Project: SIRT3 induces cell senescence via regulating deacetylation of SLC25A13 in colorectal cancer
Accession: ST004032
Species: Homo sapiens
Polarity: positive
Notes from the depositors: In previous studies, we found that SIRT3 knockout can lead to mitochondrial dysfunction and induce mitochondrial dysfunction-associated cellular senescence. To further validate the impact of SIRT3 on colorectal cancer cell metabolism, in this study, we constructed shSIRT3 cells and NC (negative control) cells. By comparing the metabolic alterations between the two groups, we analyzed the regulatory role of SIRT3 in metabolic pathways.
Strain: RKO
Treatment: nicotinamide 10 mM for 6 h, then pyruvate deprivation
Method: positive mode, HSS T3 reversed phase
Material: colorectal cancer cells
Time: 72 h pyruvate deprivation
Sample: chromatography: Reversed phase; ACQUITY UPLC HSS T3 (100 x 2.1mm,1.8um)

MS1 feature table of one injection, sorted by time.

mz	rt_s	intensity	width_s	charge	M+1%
270.314	683	3.9e5	8	-	-
158.117	683	3.5e5	50	-	-
510.353	683	2.9e5	42	-	-
263.578	683	2.6e5	4	-	-
431.204	684	4.1e6	6	1	28
133.064	684	2.2e6	5	-	-
371.325	684	1.5e6	5	1	24
652.219	684	1.4e6	11	-	-
453.186	684	1.3e6	5	-	-
408.291	684	8.4e5	4	-	-
274.182	684	3.0e5	8	-	-
258.205	684	2.8e5	4	-	-
207.016	684	1.6e6	55	-	-
448.230	684	1.6e6	5	1	31
476.262	684	1.4e6	5	1	31
524.296	684	1.4e6	33	1	31
657.175	684	1.2e6	16	1	34
680.251	684	7.0e5	13	-	-
277.178	684	4.8e5	6	-	-
313.272	684	4.1e5	76	-	-
635.194	684	3.9e5	9	-	-
546.318	684	3.9e5	7	-	-
89.008	684	3.5e5	14	-	-
242.210	684	3.2e5	6	-	-
568.337	684	2.7e5	18	-	-
342.778	684	2.5e5	11	-	-
402.392	685	6.9e5	4	-	-
265.267	685	5.7e5	10	-	-
271.225	685	4.5e5	96	-	-
415.209	686	1.7e6	5	-	-
460.267	686	1.4e6	5	1	26
426.259	686	1.2e6	6	-	-
254.210	686	4.5e5	4	-	-
285.241	686	2.5e5	5	-	-
440.407	687	1.2e6	4	-	-
128.089	687	9.5e5	35	-	-
100.058	687	8.7e5	27	-	-
114.016	687	3.6e5	67	-	-
762.524	687	3.1e5	63	-	-
137.107	687	3.1e5	14	-	-
359.313	687	3.0e5	26	-	-
329.770	687	2.9e5	33	-	-
139.050	687	2.7e5	126	-	-
161.132	687	2.5e5	46	-	-
314.340	688	1.4e6	5	-	-
362.270	688	4.1e5	5	-	-
99.014	688	2.9e5	27	-	-
728.516	688	2.7e5	14	-	-
450.259	688	2.7e5	12	-	-
239.148	688	2.6e5	13	-	-
374.361	689	8.2e5	4	-	-
172.169	689	4.2e5	9	-	-
97.514	689	3.7e5	22	-	-
281.246	689	2.8e5	12	-	-
235.168	689	2.4e5	7	-	-
723.510	690	2.8e5	17	-	-
209.153	690	2.6e5	7	-	-
492.342	691	5.3e5	27	-	-
498.280	691	4.4e5	19	-	-
344.184	691	3.1e5	8	-	-
740.517	691	2.9e5	27	-	-
365.190	691	2.6e5	4	-	-
768.548	692	7.9e5	30	1	60
81.045	692	7.4e5	114	-	-
83.062	692	4.0e5	17	-	-
496.337	693	2.6e6	60	-	-
270.314	693	1.9e6	6	1	19
510.390	693	8.4e5	24	-	-
227.211	693	8.4e5	4	-	-
360.360	693	7.2e5	4	-	-
250.999	694	2.1e6	6	-	-
140.010	694	1.6e6	6	-	-
252.996	694	1.3e6	6	-	-
174.991	694	6.3e5	4	-	-
632.383	694	3.9e5	4	-	-
393.240	694	2.9e5	22	-	-
164.042	694	2.5e5	16	-	-
297.132	695	4.3e6	6	1	17
133.064	695	1.6e6	6	-	-
453.186	695	1.3e6	6	1	27
245.732	695	1.3e6	13	2	38
448.230	695	1.0e6	5	-	-
370.402	695	7.1e5	4	-	-
454.291	695	6.5e5	15	-	-
307.788	695	6.2e5	33	-	-
494.358	695	4.8e5	28	-	-
343.786	695	4.5e5	27	-	-
464.311	695	4.3e5	20	-	-
274.182	695	2.4e5	4	-	-
476.189	696	6.9e5	5	-	-
105.070	696	6.4e5	13	-	-
253.215	696	3.1e5	37	-	-
338.274	696	2.5e5	13	-	-
98.512	697	3.9e6	53	-	-
476.275	697	1.8e6	10	1	19
173.095	697	9.1e5	5	-	-
211.208	697	6.2e5	18	-	-
331.282	697	3.8e5	70	-	-
155.993	697	3.7e5	29	-	-
527.377	697	2.9e5	19	-	-
109.084	697	2.5e5	6	-	-
751.507	697	2.5e6	4	1	48
796.564	697	2.5e6	4	1	54
414.213	697	1.9e6	5	-	-
394.268	697	1.5e6	5	-	-
236.105	697	1.3e6	4	-	-
449.346	697	1.1e6	5	-	-
282.129	697	9.4e5	6	-	-
256.618	697	8.4e5	4	-	-
245.110	697	6.0e5	4	-	-
97.040	697	3.9e5	108	-	-
94.065	697	3.2e5	17	-	-
257.618	698	8.9e5	4	-	-
311.256	699	2.5e6	5	1	19
812.441	699	1.8e6	4	1	54
96.841	699	1.5e6	13	-	-
277.094	699	1.0e6	5	-	-
411.355	699	7.9e5	4	-	-
584.316	699	6.2e5	6	-	-
129.054	699	3.6e5	5	-	-
272.200	699	3.4e5	4	-	-
851.393	700	3.7e6	4	1	51
531.271	700	3.6e6	4	-	-
107.085	700	3.1e6	5	-	-
91.054	700	2.4e6	5	-	-
490.288	700	2.2e6	5	-	-
397.199	700	1.7e6	4	1	22
866.477	700	1.7e6	4	-	-
882.508	700	1.7e6	5	1	46
276.094	700	1.6e6	4	-	-
501.497	700	1.4e6	4	-	-
867.366	700	1.4e6	5	-	-
442.169	700	1.3e6	4	2	52
492.306	700	1.2e6	18	-	-
295.116	700	1.1e6	4	-	-
251.252	700	1.0e6	4	-	-
561.293	700	8.6e5	4	-	-
235.068	700	6.7e5	4	-	-
468.718	700	6.3e5	3	-	-
299.147	701	2.7e6	5	-	-
119.083	701	2.3e6	5	-	-
255.581	701	2.3e6	5	-	-
336.155	701	1.9e6	5	-	-
229.239	701	1.6e6	7	-	-
542.321	701	1.2e6	5	1	31
457.470	701	1.1e6	5	-	-
938.570	701	8.6e5	4	-	-
519.325	701	7.7e5	11	-	-
256.581	701	7.6e5	4	-	-
308.038	701	6.5e5	29	-	-
310.160	701	6.2e5	25	-	-
308.220	701	5.6e5	5	-	-
410.048	701	3.8e5	16	-	-
354.930	701	3.1e5	11	-	-
338.152	702	6.9e5	4	-	-
893.242	702	5.4e5	11	-	-
224.883	702	3.4e5	14	-	-
532.337	702	2.5e5	14	-	-
238.034	703	2.5e6	5	1	11
256.226	703	1.9e6	6	-	-
231.151	703	1.1e6	5	-	-
270.147	703	8.7e5	4	-	-
82.053	703	6.6e5	69	-	-
580.338	703	4.2e5	4	-	-
318.104	703	3.6e5	4	-	-
390.265	703	2.9e5	5	-	-
115.050	703	2.7e5	11	-	-
228.195	703	2.5e5	8	-	-
178.990	704	2.7e5	9	-	-
173.095	705	2.6e6	6	-	-
496.327	705	2.3e6	5	-	-
184.072	705	1.6e6	7	-	-
195.137	705	1.0e6	4	-	-
546.350	705	8.7e5	24	1	24
536.368	705	7.0e5	30	-	-
213.147	705	4.9e5	6	-	-
168.065	705	3.1e5	7	-	-
184.068	705	2.4e5	8	-	-
518.322	706	2.5e6	10	-	-
538.441	706	1.4e6	5	-	-
283.240	706	5.6e5	4	-	-
776.577	706	5.2e5	27	-	-
483.325	706	3.5e5	4	-	-
512.332	706	2.7e5	4	-	-
160.096	706	2.5e5	7	-	-
398.433	707	1.4e6	4	-	-
253.600	707	1.1e6	5	-	-
274.113	707	8.8e5	4	-	-
488.357	707	6.7e5	10	-	-
434.264	707	6.4e5	4	-	-
297.241	707	4.8e5	16	-	-
112.519	707	4.2e5	9	-	-
251.199	707	4.1e5	6	-	-
99.013	707	4.0e5	39	-	-
691.507	707	3.7e5	9	-	-
506.321	707	3.6e5	12	-	-
408.254	707	3.5e5	14	-	-
359.314	707	3.2e5	7	-	-
295.225	707	2.8e5	7	-	-
410.264	708	3.0e6	5	1	22
474.256	708	1.5e6	6	-	-
236.163	708	8.0e5	6	-	-
482.358	708	3.0e5	19	-	-
320.268	709	1.0e6	5	-	-
352.319	709	9.1e5	11	-	-
288.252	709	8.3e5	4	-	-
440.275	709	7.3e5	4	-	-
509.377	709	6.0e5	29	-	-
387.045	709	4.8e5	6	-	-
342.778	709	4.0e5	12	-	-
570.352	709	3.3e5	11	-	-
560.333	709	2.8e5	4	-	-
121.064	709	2.7e5	9	-	-
249.183	709	2.4e5	5	-	-
288.768	709	1.1e6	4	-	-
227.199	709	7.4e5	6	-	-
209.189	709	6.5e5	6	-	-
211.208	709	5.7e5	16	-	-
385.048	709	4.1e5	5	-	-
530.321	709	3.9e5	14	-	-
173.128	709	3.8e5	28	-	-
657.175	709	3.7e5	24	-	-
230.210	709	3.4e5	6	-	-
84.508	710	7.5e5	28	-	-
385.271	710	5.1e5	6	-	-
234.161	710	4.6e5	5	-	-
552.398	710	4.2e5	42	-	-
238.215	710	3.6e5	5	-	-
121.101	710	3.1e5	9	-	-
393.240	710	2.9e5	12	-	-
182.008	711	7.5e5	5	-	-
494.352	711	5.2e5	6	-	-
316.809	711	4.5e5	12	-	-
219.173	711	3.8e5	15	-	-
85.065	711	2.4e5	14	-	-
521.281	712	7.2e5	5	2	70
273.626	712	5.3e5	3	-	-
289.201	712	3.8e5	9	-	-
123.579	712	3.2e5	5	-	-
464.311	712	2.9e5	10	-	-
479.294	713	2.4e6	5	-	-
987.635	713	1.4e6	5	1	42
361.272	713	1.3e6	6	-	-
96.841	713	1.1e6	11	-	-
278.608	713	1.0e6	5	-	-
524.272	713	8.3e5	5	-	-
295.137	713	6.4e5	7	2	51
532.277	713	4.4e5	4	-	-
337.272	713	4.0e5	10	-	-
274.126	713	3.6e5	5	-	-
211.542	713	2.8e5	10	-	-
82.951	713	2.4e5	11	-	-
578.415	714	3.4e5	16	-	-
112.519	714	2.9e5	7	-	-
482.322	715	3.9e6	6	1	27
81.394	715	3.4e6	31	-	-
485.501	715	3.2e6	6	1	39
400.278	715	2.2e6	5	-	-
508.374	715	1.9e6	38	-	-
81.392	715	1.9e6	30	-	-
316.307	715	4.8e5	19	-	-
244.226	716	1.4e6	5	-	-
454.327	716	5.7e5	6	-	-
84.058	716	3.8e5	14	-	-
82.951	716	2.8e5	4	-	-
87.399	716	2.7e5	17	-	-
294.768	717	1.1e6	4	-	-
440.275	717	9.9e5	6	-	-
267.763	717	6.5e5	4	-	-
242.152	717	5.8e5	4	-	-
253.215	717	4.4e5	18	-	-
325.328	717	3.6e5	16	-	-
817.646	717	2.4e5	11	-	-
129.127	718	6.3e5	8	-	-
510.353	718	4.6e5	11	-	-
394.741	718	3.4e5	5	-	-
79.840	718	2.4e5	26	-	-
170.096	719	2.3e6	4	-	-
545.340	719	1.5e6	6	-	-
732.615	719	4.0e5	13	-	-
444.184	719	3.7e5	7	-	-
223.168	719	3.5e5	8	-	-
81.394	720	3.5e6	7	-	-
407.383	720	1.8e6	5	-	-
84.508	720	1.0e6	8	-	-
504.295	720	9.2e5	5	-	-
277.215	720	5.0e5	6	-	-
466.290	721	1.8e6	5	1	22
81.392	721	1.8e6	5	-	-
430.886	721	1.6e6	5	-	-
436.280	721	1.4e6	11	-	-
324.324	721	1.3e6	23	-	-
227.199	721	9.8e5	5	-	-
195.101	721	9.7e5	5	-	-
428.889	721	7.2e5	5	-	-
269.173	721	7.0e5	4	-	-
376.218	721	5.4e5	10	-	-
542.319	721	4.6e5	5	-	-
266.608	721	4.1e5	4	-	-
358.293	721	3.7e5	6	-	-
421.108	721	2.9e5	27	-	-
82.950	721	2.6e5	24	-	-
81.618	721	2.4e5	8	-	-
225.184	721	2.4e5	6	-	-
568.337	721	4.4e6	6	1	33
178.068	721	5.7e5	5	-	-
500.272	721	3.6e5	5	-	-
694.562	721	2.9e5	16	-	-
168.065	721	2.6e5	11	-	-
170.080	721	2.4e5	7	-	-
432.883	722	1.3e6	5	-	-
299.256	722	7.7e5	5	-	-
281.246	722	6.6e5	5	-	-
399.356	723	9.0e5	5	-	-
453.315	723	3.4e5	14	-	-
112.967	723	2.9e5	20	-	-
431.753	723	2.7e5	4	-	-
282.909	724	4.7e5	26	-	-
121.101	724	2.5e5	5	-	-
357.277	725	7.9e5	4	-	-
158.153	725	6.4e5	8	-	-
171.992	725	3.4e5	8	-	-
99.014	726	6.2e5	10	-	-
312.324	726	5.5e5	20	-	-
330.305	726	5.0e5	4	-	-
445.733	727	5.5e5	15	-	-
150.026	727	4.0e5	8	-	-
87.398	727	3.0e5	21	-	-
279.157	728	3.3e6	4	1	23
392.252	728	2.8e6	4	-	-
110.023	728	1.3e6	18	-	-
153.993	728	1.3e6	20	-	-
407.247	728	1.2e6	11	-	-
370.330	728	1.0e6	4	-	-
393.240	728	8.0e5	5	-	-
166.085	728	7.5e5	25	-	-
513.533	728	7.4e5	8	-	-
209.012	728	6.5e5	21	-	-
414.235	728	6.2e5	4	-	-
401.244	728	6.2e5	13	-	-
158.985	728	5.9e5	11	-	-
478.327	728	5.2e5	10	-	-
386.748	728	5.2e5	8	-	-
90.008	728	4.0e5	17	-	-
203.178	728	3.3e5	5	-	-
771.602	728	3.1e5	6	-	-
112.519	728	3.0e5	11	-	-
406.248	728	2.9e5	9	-	-
288.197	729	4.2e6	6	1	21
393.738	729	4.1e6	15	2	44
257.270	729	3.3e6	6	2	34
496.338	729	2.4e6	17	1	31
781.551	729	2.3e6	26	-	-
452.311	729	1.3e6	18	-	-
273.763	729	8.6e5	3	-	-
369.326	729	8.3e5	18	-	-
270.241	729	6.8e5	3	-	-
399.738	729	5.4e5	8	-	-
414.251	729	5.4e5	7	-	-
77.999	729	5.3e5	21	-	-
269.210	729	5.1e5	13	-	-
419.753	729	5.1e5	11	-	-
204.019	729	5.1e5	7	-	-
280.262	729	5.0e5	9	-	-
228.195	729	4.6e5	11	-	-
821.618	729	4.4e5	7	-	-
419.289	729	4.4e5	13	-	-
689.555	729	4.1e5	10	-	-
452.392	729	3.7e5	6	-	-
149.132	729	3.6e5	7	-	-
714.539	729	3.3e5	5	-	-
113.963	729	3.1e6	20	-	-
342.276	729	2.0e6	10	2	48
90.507	729	1.8e6	13	-	-
343.786	729	1.3e6	15	-	-
99.014	729	1.2e6	6	-	-
97.514	729	1.1e6	18	-	-
338.274	729	8.5e5	11	-	-
740.517	729	8.4e5	19	1	74
135.116	729	7.2e5	7	-	-
728.516	729	7.1e5	28	-	-
727.540	729	6.6e5	18	-	-
112.519	729	6.4e5	4	-	-
287.632	729	5.9e5	13	-	-
542.319	729	5.9e5	5	-	-
722.556	729	5.6e5	16	-	-
354.283	729	5.4e5	3	-	-
772.519	729	5.2e5	11	-	-
812.604	729	5.1e5	24	-	-
706.586	729	4.9e5	8	-	-
78.502	729	3.8e5	18	-	-
272.199	730	3.3e6	3	-	-
357.299	730	2.3e6	14	2	51
255.230	730	1.9e6	10	1	24
120.025	730	1.5e6	18	-	-
113.016	730	1.1e6	17	-	-
794.561	730	8.0e5	17	1	61
530.285	730	8.0e5	3	-	-
183.009	730	6.5e5	18	-	-
110.015	730	5.9e5	11	-	-
